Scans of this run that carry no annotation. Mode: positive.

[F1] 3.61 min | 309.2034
83.050		36
93.070		49
95.086		39
99.044		100
105.070		45
107.049		76
107.086		51
109.065		49
121.101		39
123.081		64
125.096		56
133.065		82
135.080		36
137.060		92
147.080		45
153.091		37
161.060		56
162.067		84
163.112		45
205.122		38
235.075		65
291.200		65

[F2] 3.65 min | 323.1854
81.070		22
93.070		33
95.051		22
95.086		28
97.065		24
99.044		36
107.086		30
109.065		34
109.103		20
111.081		23
119.086		20
121.065		20
121.101		20
123.082		30
125.096		24
133.101		20
135.081		30
149.096		21
153.091		21
289.185		29
305.179		22
323.189		100

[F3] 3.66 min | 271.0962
81.071		17
91.055		21
95.087		18
97.102		29
101.060		20
107.086		20
111.044		22
119.049		24
125.096		37
153.020		18
153.070		25
155.085		22
165.070		84
181.065		18
183.080		90
184.087		18
193.068		26
211.075		100
212.084		28
221.059		29
226.216		20
239.074		17

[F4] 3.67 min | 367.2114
81.070		6
93.070		6
95.050		5
95.086		8
97.065		5
99.044		11
101.060		6
107.087		8
109.065		5
109.101		5
111.081		5
121.103		5
123.082		7
125.060		5
125.096		7
137.096		5
149.096		5
165.091		5
211.098		5
267.157		5
349.200		6
367.215		100

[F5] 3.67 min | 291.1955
81.071		62
93.070		80
95.086		59
99.044		68
105.070		55
107.086		100
109.065		53
109.102		49
119.086		61
121.101		55
123.081		59
125.096		88
127.113		50
133.103		50
135.080		67
137.098		49
145.101		58
147.119		51
149.096		64
151.112		43
273.187		84
275.204		77

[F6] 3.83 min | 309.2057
93.070		35
95.086		38
99.044		47
99.082		37
107.086		45
109.065		28
109.101		36
119.087		29
121.101		31
123.081		50
125.096		52
127.112		29
133.101		26
137.096		26
149.096		34
151.112		41
163.114		26
273.189		35
275.205		29
291.194		68
293.215		30
309.209		100

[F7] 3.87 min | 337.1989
81.070		5
93.070		5
95.049		5
95.086		7
99.044		6
105.071		4
107.086		6
109.065		7
109.101		4
119.087		4
121.102		4
123.081		6
125.096		6
133.101		6
149.096		4
151.076		4
151.112		4
153.093		4
165.091		4
307.096		5
319.193		5
337.198		100

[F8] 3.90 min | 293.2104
81.070		81
93.070		75
95.086		100
99.044		70
99.081		54
107.086		98
109.101		66
119.086		68
121.101		65
123.081		78
125.096		64
127.113		51
133.101		61
135.080		51
137.096		59
147.044		59
147.117		55
149.096		63
151.112		97
275.205		87
276.237		52
277.220		64

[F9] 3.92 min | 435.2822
93.070		3
95.050		2
95.086		3
99.044		4
107.086		2
109.065		3
121.065		3
123.081		2
125.096		4
149.059		3
153.091		2
165.091		2
167.070		5
177.054		4
181.049		4
181.086		3
209.080		5
235.094		2
293.137		3
377.231		6
417.271		3
435.278		100

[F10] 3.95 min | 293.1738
81.070		23
93.070		26
95.086		27
99.044		29
99.081		19
105.071		19
107.086		30
109.065		16
109.101		18
119.086		17
121.101		17
123.081		25
125.096		18
127.112		17
133.101		20
135.080		17
137.096		17
147.119		19
149.096		26
275.168		19
275.205		26
293.177		100

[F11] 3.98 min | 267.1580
81.070		14
85.065		13
93.070		16
95.086		14
99.044		21
99.081		14
107.087		17
109.029		11
109.065		13
109.101		11
111.081		11
119.086		10
121.101		14
123.080		13
125.096		12
133.101		11
149.096		11
167.107		11
209.118		20
231.138		13
249.148		21
267.156		100

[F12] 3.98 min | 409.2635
83.050		18
85.065		22
93.071		23
95.086		24
99.044		39
107.086		38
109.065		24
109.103		21
111.081		18
119.086		17
121.103		18
123.081		26
125.096		39
127.077		19
127.112		19
135.081		20
149.096		19
155.106		19
163.112		17
165.091		18
205.122		18
409.263		100

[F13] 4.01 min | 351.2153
81.070		5
83.050		3
93.070		6
95.050		4
95.087		7
99.044		6
107.086		7
109.065		5
109.101		5
111.081		4
113.096		4
121.101		4
123.081		6
125.098		5
133.101		4
135.081		4
149.096		4
151.112		4
163.112		4
183.104		4
333.210		5
351.214		100

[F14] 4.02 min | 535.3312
81.070		2
93.070		2
95.050		2
95.086		2
99.045		2
107.086		3
109.065		3
123.081		3
125.096		5
137.059		4
143.107		2
251.126		3
309.167		5
335.186		5
379.209		4
393.228		4
419.240		4
477.287		4
517.318		5
518.320		2
519.336		2
535.328		100

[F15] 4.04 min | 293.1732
81.070		37
93.070		48
95.086		55
99.044		54
99.081		40
105.070		33
107.086		55
109.065		39
109.101		32
111.081		30
119.086		36
121.101		36
123.081		44
125.096		29
127.112		35
133.101		33
147.117		30
149.096		50
151.112		37
275.205		36
277.221		30
293.177		100

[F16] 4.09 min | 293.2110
81.070		51
93.070		52
95.050		97
95.086		66
99.044		39
99.081		52
107.086		67
109.065		37
109.101		45
119.086		42
121.101		47
123.081		45
125.096		37
133.101		47
135.117		36
147.117		37
149.096		51
151.112		100
163.111		54
209.117		81
275.205		66
277.220		48

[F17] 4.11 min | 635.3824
81.070		6
83.050		5
89.060		9
93.070		5
95.049		5
95.086		6
97.065		6
97.102		5
107.086		7
121.101		6
123.080		7
125.096		12
133.086		6
165.090		6
189.113		9
227.127		13
251.125		7
309.166		7
419.242		8
519.289		6
577.334		7
635.378		100

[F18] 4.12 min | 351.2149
81.070		2
93.070		4
95.049		2
95.086		4
99.044		3
99.081		2
107.086		3
109.065		3
109.101		2
111.081		2
119.086		2
121.102		2
123.081		3
125.096		3
133.101		2
135.080		2
137.096		2
149.096		2
153.093		2
167.107		2
333.210		3
351.214		100

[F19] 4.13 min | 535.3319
93.070		3
95.050		3
99.044		4
107.086		4
109.065		4
123.081		4
125.096		7
137.060		4
149.096		3
165.090		3
184.073		4
227.127		3
251.125		3
309.167		4
333.202		4
335.182		6
379.209		4
393.228		5
419.243		6
477.286		7
517.320		4
535.328		100

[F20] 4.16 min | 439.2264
81.070		68
83.086		46
93.070		74
95.050		72
95.086		100
99.045		68
105.070		47
107.086		79
109.065		81
111.081		55
119.086		46
121.065		51
121.101		64
123.081		68
125.096		86
133.101		47
143.086		53
149.096		78
153.091		52
163.112		63
213.115		69
227.128		73

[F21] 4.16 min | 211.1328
79.055		26
81.034		100
81.070		34
83.050		39
83.086		53
91.055		28
93.070		29
95.050		48
95.086		24
99.044		29
105.034		36
105.070		29
107.086		26
111.081		26
119.086		27
133.101		35
147.117		28
149.060		61
157.101		30
175.112		40
193.122		97
211.136		57

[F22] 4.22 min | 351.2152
81.070		8
93.070		9
95.050		5
95.086		10
99.044		8
105.070		4
107.086		11
109.065		6
109.103		6
111.081		5
119.086		5
121.101		7
123.080		7
125.096		6
133.103		5
135.081		5
147.119		6
149.098		5
165.091		6
167.106		4
333.211		7
351.214		100

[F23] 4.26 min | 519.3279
81.070		64
83.050		39
93.071		50
95.050		40
95.086		63
99.044		99
107.086		88
109.065		51
109.101		49
111.081		52
119.086		42
121.103		44
123.042		41
123.082		55
125.096		100
133.101		46
137.060		41
153.091		45
184.073		58
189.115		45
363.214		51
501.328		53

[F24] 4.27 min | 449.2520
81.070		58
93.071		59
95.050		45
95.086		58
99.046		70
106.088		42
107.087		68
109.103		43
121.101		47
123.081		58
125.096		100
133.065		55
133.103		46
135.082		55
139.050		48
165.093		53
191.108		42
193.121		75
227.131		80
245.142		47
251.126		45
433.260		51

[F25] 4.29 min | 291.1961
81.070		49
93.070		41
95.086		48
99.081		38
105.071		37
107.086		53
109.065		43
109.102		31
119.087		47
121.101		35
123.081		35
131.085		35
133.101		41
135.081		48
145.101		38
147.080		31
149.096		51
151.114		49
163.112		36
273.184		60
275.205		59
291.200		100

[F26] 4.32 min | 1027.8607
240.232		100
241.235		15
343.295		24
344.298		5

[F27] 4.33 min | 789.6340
79.056		5
81.035		6
81.071		4
83.051		4
91.056		4
95.051		4
105.071		4
126.053		16
131.086		3
167.072		5
177.057		6
240.209		4
240.232		79
241.235		15
262.214		18
307.272		22
308.279		4
343.295		9
365.235		4
365.277		100
366.281		13
371.149		11

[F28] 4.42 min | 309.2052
81.070		45
93.070		47
95.086		58
99.044		67
99.081		40
107.086		63
109.065		37
109.101		43
121.101		37
123.081		45
125.096		48
133.101		38
135.080		33
137.096		32
149.096		34
163.112		33
205.122		49
223.133		40
273.184		34
291.194		100
293.215		33
309.209		93

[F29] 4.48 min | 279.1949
81.070		78
91.055		33
93.070		46
95.050		36
95.086		79
99.044		53
99.081		30
105.070		43
107.086		35
109.065		34
109.101		50
111.080		25
117.070		28
119.086		23
121.101		30
123.081		25
123.117		28
149.023		68
151.112		39
163.111		24
261.189		23
279.199		100

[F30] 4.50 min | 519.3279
81.070		62
83.050		40
93.070		63
95.086		58
99.044		86
107.086		100
109.065		51
109.101		66
119.086		47
121.101		46
123.080		53
125.096		91
127.113		42
133.101		51
135.080		53
145.101		42
147.117		44
149.096		55
163.112		45
184.073		41
461.292		61
501.325		53

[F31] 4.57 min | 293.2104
79.055		28
81.070		51
93.070		47
95.050		45
95.086		57
99.081		28
105.071		31
107.086		76
109.101		39
119.086		34
121.101		58
123.082		33
125.096		53
133.101		38
137.096		33
147.117		33
149.096		51
151.112		47
177.128		27
177.164		62
275.200		100
277.220		28

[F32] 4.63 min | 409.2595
81.070		7
93.071		7
95.051		5
95.086		9
97.065		5
99.044		10
107.087		8
109.066		6
109.101		6
111.081		5
119.086		5
121.103		5
123.082		6
125.096		7
133.101		4
135.080		5
149.098		5
163.112		5
205.123		5
223.136		4
251.201		4
409.257		100

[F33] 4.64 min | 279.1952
81.070		76
93.070		55
95.086		92
99.081		29
105.070		35
107.086		55
109.065		33
109.101		54
111.117		37
119.086		30
121.101		51
123.082		29
125.060		82
127.112		37
133.065		39
135.117		46
149.023		64
149.132		33
165.093		34
195.101		29
261.189		33
279.199		100

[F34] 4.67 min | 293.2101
81.070		70
93.070		72
95.050		48
95.086		81
99.081		73
105.071		40
107.049		52
107.086		63
109.101		46
119.086		46
121.101		57
133.101		54
135.117		42
137.096		43
147.117		41
151.112		87
159.117		39
161.096		42
163.112		73
177.127		64
275.200		100
277.220		43

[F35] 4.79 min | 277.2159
79.055		24
81.070		68
91.055		36
93.070		52
95.086		64
99.081		29
105.070		46
107.086		46
109.065		29
109.101		41
117.070		26
119.086		31
121.101		43
133.101		33
135.117		44
147.117		24
149.023		38
149.132		27
151.111		26
163.112		26
233.132		38
277.218		100

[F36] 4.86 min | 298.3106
81.071		26
83.051		8
83.087		17
93.071		17
95.087		29
97.066		9
97.103		19
99.082		11
107.087		17
109.103		21
111.082		8
121.103		12
123.119		11
133.067		20
134.070		22
135.083		10
135.119		8
240.236		16
254.252		100
255.255		11
279.237		10
280.235		12

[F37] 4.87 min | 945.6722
106.086		5
126.053		6
268.263		100
269.266		18
288.253		3
290.245		7
335.302		8
371.326		14
372.329		3
393.308		49

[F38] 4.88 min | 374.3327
268.263		26
269.240		3
269.266		54
270.242		5
270.269		100
271.272		17

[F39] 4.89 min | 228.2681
212.237		1
228.268		100

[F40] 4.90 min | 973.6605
268.263		100
269.266		19
371.326		12
372.330		3

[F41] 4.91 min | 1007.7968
268.263		100
269.267		16
371.326		23
372.331		5
437.201		2

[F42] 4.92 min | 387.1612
81.069		6
83.085		7
91.053		7
93.069		37
95.085		10
97.100		10
107.084		6
111.079		12
125.096		15
136.921		7
154.932		22
172.943		71
189.112		12
190.953		63
268.263		38
269.266		9
323.119		26
341.130		100
342.133		16
359.076		11
359.141		11
369.224		5

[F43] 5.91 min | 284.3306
88.076		1
240.232		2
284.331		100

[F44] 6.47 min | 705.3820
85.077		3
85.102		1
87.093		1
89.060		4
112.088		4
133.087		2
227.202		1
239.089		1
255.235		2
439.209		2
471.365		10
472.379		3
495.266		4
515.392		12
516.405		2
551.337		2
585.432		15
586.434		5
607.396		1
626.533		3
663.469		2
705.382		100

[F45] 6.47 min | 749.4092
85.077		2
87.045		3
87.093		3
89.061		3
110.072		1
112.088		3
115.076		1
117.092		3
132.107		1
133.087		3
175.134		1
291.233		1
376.666		1
398.875		1
515.392		14
516.404		3
559.417		12
560.428		2
629.460		12
630.462		5
670.555		1
749.408		100

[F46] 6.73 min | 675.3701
85.077		4
87.093		4
89.061		2
98.985		1
112.088		5
146.935		1
226.900		6
279.710		1
441.358		2
485.380		14
486.391		2
491.846		1
518.522		1
555.424		9
556.438		4
595.432		1
596.515		1
675.372		100

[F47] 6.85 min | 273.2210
83.062		11
90.057		39
95.087		11
97.066		12
97.077		13
110.073		31
111.081		27
124.088		14
136.088		15
147.000		36
148.088		12
148.997		13
150.105		100
163.100		14
163.113		12
165.011		79
167.009		48
174.011		93
176.010		34
201.167		31
203.145		17
232.158		15

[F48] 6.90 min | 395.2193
85.077		21
116.973		43
145.017		15
158.997		27
173.013		57
174.992		67
177.008		27
179.005		14
187.029		14
189.008		68
191.004		15
199.028		17
303.233		25
309.152		15
313.171		22
331.179		96
332.185		17
333.179		45
349.193		83
349.241		100
351.188		19
373.196		14

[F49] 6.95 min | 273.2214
90.056		4
95.062		3
97.066		3
109.077		2
110.073		6
111.081		3
112.088		3
124.088		2
136.088		3
147.000		6
149.084		2
150.102		22
163.099		2
165.011		14
167.008		8
174.009		18
175.007		3
176.007		11
176.120		2
201.167		6
232.158		3
273.221		100

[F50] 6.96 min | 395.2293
89.061		12
110.072		19
116.973		17
116.985		20
145.017		12
158.997		12
173.013		62
174.990		73
177.007		19
181.054		19
185.014		15
187.028		21
189.006		78
203.023		15
303.234		37
313.173		17
331.178		98
333.179		50
349.195		74
349.241		100
350.200		14
351.187		22

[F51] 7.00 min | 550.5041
85.077		9
85.102		100
87.977		8
97.102		14
99.118		12
110.072		8
117.092		19
139.011		7
225.259		12
320.877		8
341.346		15
419.818		9
447.352		12
526.898		9

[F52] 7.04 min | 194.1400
83.061		28
85.077		46
95.061		30
97.076		38
98.072		26
109.076		34
110.072		82
111.081		22
111.092		78
112.087		100
122.071		28
124.087		28
136.087		92
138.102		32
149.082		51
150.102		27
151.100		38
152.120		36
153.113		62
177.113		67
179.129		25
194.143		92

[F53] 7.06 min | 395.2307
112.088		14
116.973		17
116.986		14
131.001		15
145.017		12
158.996		11
173.013		49
174.992		44
177.007		18
185.012		11
189.006		69
191.023		10
303.233		14
313.172		13
331.178		87
332.185		12
333.178		11
349.195		81
349.241		100
350.241		18
351.185		16
367.204		14

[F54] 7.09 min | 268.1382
81.071		13
83.061		8
89.060		48
95.087		30
98.985		100
109.103		11
110.073		14
133.088		27
147.069		25
149.083		9
185.003		25
186.079		10
187.086		9
187.100		8
188.095		12
195.122		65
223.120		12
227.104		47
228.235		10
243.138		9
251.202		9
268.134		35

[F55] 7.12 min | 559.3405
85.077		4
95.050		5
112.088		3
127.021		6
128.925		5
149.098		4
183.086		4
188.979		3
204.957		7
222.965		67
223.971		4
224.964		4
261.020		4
279.027		100
280.030		12
281.029		5
335.090		20
336.099		4

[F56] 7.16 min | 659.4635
149.808		1
207.934		1
419.263		4
420.266		3
489.327		1
491.286		3
659.464		100

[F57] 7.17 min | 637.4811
177.130		15
191.110		13
219.104		14
233.190		50
234.197		11
273.188		5
275.168		4
293.156		5
295.175		17
296.176		5
349.223		13
377.217		4
405.301		10
406.306		5
433.281		13
451.292		12
563.409		24
564.423		17
581.428		11
619.472		100
620.472		44
621.487		6

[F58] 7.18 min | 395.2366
116.973		4
116.986		5
145.017		4
158.996		4
173.012		10
174.992		13
177.008		14
181.055		4
189.006		19
191.004		4
191.022		4
203.023		6
209.086		6
303.235		12
313.172		4
331.178		31
333.179		4
349.194		20
349.241		34
350.241		4
367.204		5
395.240		100

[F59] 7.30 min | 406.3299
89.061		5
112.088		6
129.887		6
151.099		6
173.083		5
179.019		6
214.174		5
275.935		6
360.324		65
361.331		11
406.329		100

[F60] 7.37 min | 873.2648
91.058		68
271.984		48
285.014		45
299.067		100
355.073		79
805.937		50

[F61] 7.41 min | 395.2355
85.078		3
107.968		4
112.088		3
116.973		4
145.018		4
155.039		3
173.013		13
174.992		12
175.007		3
177.007		4
185.013		4
189.009		13
211.080		3
303.233		12
331.183		15
333.179		3
349.194		19
349.241		37
350.242		11
351.191		4
355.193		3
395.240		100

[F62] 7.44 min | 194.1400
85.077		47
95.061		26
97.076		31
98.072		24
109.076		33
110.072		56
111.092		83
112.087		85
122.071		23
124.087		31
135.044		39
136.087		100
137.109		26
138.103		34
149.082		53
150.066		24
151.100		37
152.120		41
153.115		56
177.113		67
178.136		28
194.143		83

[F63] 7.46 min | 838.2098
91.058		100
93.055		34
117.092		27
167.057		41
169.055		27
173.156		31
227.042		13
239.099		33
240.100		32
241.096		36
287.009		16
299.067		35
300.068		30
301.059		72
302.064		34
303.062		28
355.074		14
356.075		35
357.068		65
358.075		54
359.073		37
362.031		14

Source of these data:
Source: Homo sapiens
MS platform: Q Exactive
Preparation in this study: Swabs with prewashed 50% ethanol, data dependent MS/MS on a Q Exactive.
This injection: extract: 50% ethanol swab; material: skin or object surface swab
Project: MS Group 4 Person 4.1 through 4.4
Repository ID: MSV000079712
